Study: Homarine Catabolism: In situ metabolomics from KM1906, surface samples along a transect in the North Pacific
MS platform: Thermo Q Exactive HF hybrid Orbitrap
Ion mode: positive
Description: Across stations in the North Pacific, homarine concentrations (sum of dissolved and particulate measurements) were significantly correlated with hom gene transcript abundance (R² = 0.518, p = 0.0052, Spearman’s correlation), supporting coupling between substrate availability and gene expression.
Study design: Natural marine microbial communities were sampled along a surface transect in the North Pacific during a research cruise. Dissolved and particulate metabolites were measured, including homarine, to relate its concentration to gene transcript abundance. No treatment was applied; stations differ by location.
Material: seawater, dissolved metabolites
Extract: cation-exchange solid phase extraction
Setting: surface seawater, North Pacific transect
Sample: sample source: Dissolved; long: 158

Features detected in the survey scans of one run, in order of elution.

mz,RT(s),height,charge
392.288,238,2.8e4,-
207.040,238,2.4e4,-
339.088,238,1.9e4,-
233.186,239,6.5e4,-
552.872,239,2.0e4,-
357.099,239,1.8e4,-
456.884,239,1.7e4,-
474.894,240,3.9e4,-
228.123,240,1.7e4,-
128.071,241,2.1e4,-
460.270,241,1.9e4,-
126.066,241,1.9e4,-
335.979,242,5.2e4,-
93.045,243,5.4e4,-
126.055,243,2.0e4,-
180.102,244,1.7e4,-
141.114,245,8.6e4,-
383.114,245,2.9e4,-
218.937,245,2.1e4,-
188.027,245,1.7e4,-
246.243,245,1.7e4,-
338.056,246,4.2e4,-
399.891,246,2.3e4,-
288.254,246,2.0e4,-
493.328,246,1.8e4,-
359.054,247,1.8e4,-
359.205,248,1.8e4,-
157.170,248,1.8e4,-
125.037,248,1.8e4,-
302.306,248,1.8e4,-
170.045,249,1.7e4,-
137.069,250,2.7e4,-
222.113,250,2.4e4,-
227.201,250,2.2e4,-
165.066,251,3.7e4,-
371.327,251,1.8e4,-
228.123,251,1.7e4,-
141.114,252,8.0e4,-
343.154,252,1.9e4,-
422.870,252,1.7e4,-
112.051,254,3.8e4,-
111.067,254,3.4e4,-
261.144,254,2.2e4,-
125.082,254,1.9e4,-
318.301,254,1.7e4,-
97.040,255,1.2e5,-
115.087,255,1.0e5,-
212.074,255,7.5e4,-
111.056,255,6.9e4,-
96.056,255,6.8e4,-
369.135,255,6.5e4,-
166.050,255,4.6e4,-
69.045,255,4.1e4,-
123.056,255,3.5e4,-
120.081,255,3.0e4,-
148.112,255,2.6e4,-
106.066,255,2.4e4,-
168.158,255,2.4e4,-
122.072,255,2.2e4,-
91.051,255,2.2e4,-
159.023,255,2.1e4,-
73.040,255,2.0e4,-
179.064,255,1.9e4,-
153.077,255,1.7e4,-
136.076,255,1.7e4,-
141.114,256,8.2e4,-
275.278,256,2.2e4,-
119.061,256,1.8e4,-
240.171,256,1.7e4,-
708.513,257,4.4e4,-
84.056,257,3.2e4,-
136.051,257,2.2e4,-
198.149,257,2.2e4,-
97.077,258,1.1e5,-
156.991,258,2.4e4,-
382.131,258,1.7e4,-
319.055,259,1.9e4,-
136.112,259,1.9e4,-
232.155,259,1.8e4,-
143.054,260,4.0e4,-
226.053,260,3.4e4,-
354.099,260,3.2e4,-
218.212,260,2.0e4,-
108.045,260,2.0e4,-
144.081,261,2.6e4,-
141.114,262,6.6e4,-
135.056,262,1.7e4,-
405.135,262,3.1e4,-
148.040,262,2.0e4,-
268.155,262,1.8e4,-
99.056,263,9.7e4,-
200.071,264,4.3e4,-
354.994,264,2.3e4,-
120.102,264,2.2e4,-
153.091,264,1.9e4,-
252.025,264,1.7e4,-
166.975,265,2.4e4,-
246.055,265,2.3e4,-
212.165,265,2.0e4,-
189.066,266,6.6e4,-
219.134,266,1.7e4,-
383.153,267,1.0e5,-
112.040,267,2.9e4,-
142.086,267,2.3e4,-
186.186,267,2.1e4,-
243.207,268,2.2e4,-
186.066,269,2.7e4,-
126.044,269,2.3e4,-
226.211,269,1.7e4,-
193.002,270,1.8e4,-
359.205,272,1.9e4,-
97.065,273,1.9e4,-
334.945,273,1.8e4,-
367.332,274,2.1e4,-
246.134,275,2.7e4,-
227.650,275,2.1e4,-
230.045,275,1.9e4,-
140.071,275,3.8e4,-
388.212,275,3.0e4,-
104.037,276,2.2e4,-
172.039,276,2.0e4,-
371.327,276,2.0e4,-
193.095,276,1.8e4,-
183.186,277,6.1e4,-
506.040,277,2.1e4,-
97.051,277,2.0e4,-
211.200,277,2.0e4,-
251.223,277,1.8e4,-
154.050,278,1.9e4,-
246.243,278,1.8e4,-
202.144,278,1.7e4,-
139.018,279,5.4e4,-
196.091,279,3.6e4,-
187.999,279,3.0e4,-
497.970,279,2.2e4,-
150.085,279,2.1e4,-
142.004,279,2.0e4,-
339.088,279,1.9e4,-
133.064,279,1.7e4,-
312.041,280,4.2e4,-
268.104,280,3.4e4,-
170.045,280,2.4e4,-
130.109,280,2.3e4,-
218.073,280,2.2e4,-
160.097,280,1.9e4,-
191.128,280,1.8e4,-
160.133,281,2.5e4,-
128.107,281,2.4e4,-
357.099,281,2.4e4,-
243.207,281,2.1e4,-
208.170,282,2.2e4,-
157.170,282,2.2e4,-
170.118,282,1.9e4,-
137.071,282,1.9e4,-
162.985,282,1.8e4,-
136.076,282,1.7e4,-
170.081,282,1.7e4,-
184.181,283,9.9e4,-
206.140,283,3.3e4,-
318.301,283,2.4e4,-
191.053,283,2.1e4,-
273.089,284,7.4e4,-
304.248,284,2.3e4,-
209.154,284,1.7e4,-
218.937,285,2.3e4,-
186.009,285,1.9e4,-
294.952,286,7.3e4,-
173.129,287,2.4e4,-
156.991,287,2.2e4,-
188.027,287,2.1e4,-
394.353,287,2.0e4,-
128.071,287,2.0e4,-
311.149,287,2.0e4,-
155.107,287,2.0e4,-
97.042,288,6.2e4,-
146.081,288,2.7e4,-
709.516,288,2.1e4,-
381.384,288,1.7e4,-
147.055,288,2.3e4,-
107.086,288,2.2e4,-
227.647,288,2.0e4,-
122.060,289,2.1e4,-
258.170,289,1.8e4,-
203.045,290,2.5e4,-
187.127,290,2.2e4,-
80.949,290,2.1e4,-
126.075,290,2.0e4,-
437.346,290,1.8e4,-
346.026,290,1.8e4,-
141.047,291,8.8e4,-
184.133,291,1.7e4,-
360.181,292,2.9e4,-
100.040,292,2.7e4,-
96.095,292,2.0e4,-
422.870,292,1.7e4,-
133.064,293,2.0e4,-
240.919,293,1.8e4,-
219.048,294,2.1e4,-
278.212,294,1.8e4,-
425.267,294,1.8e4,-
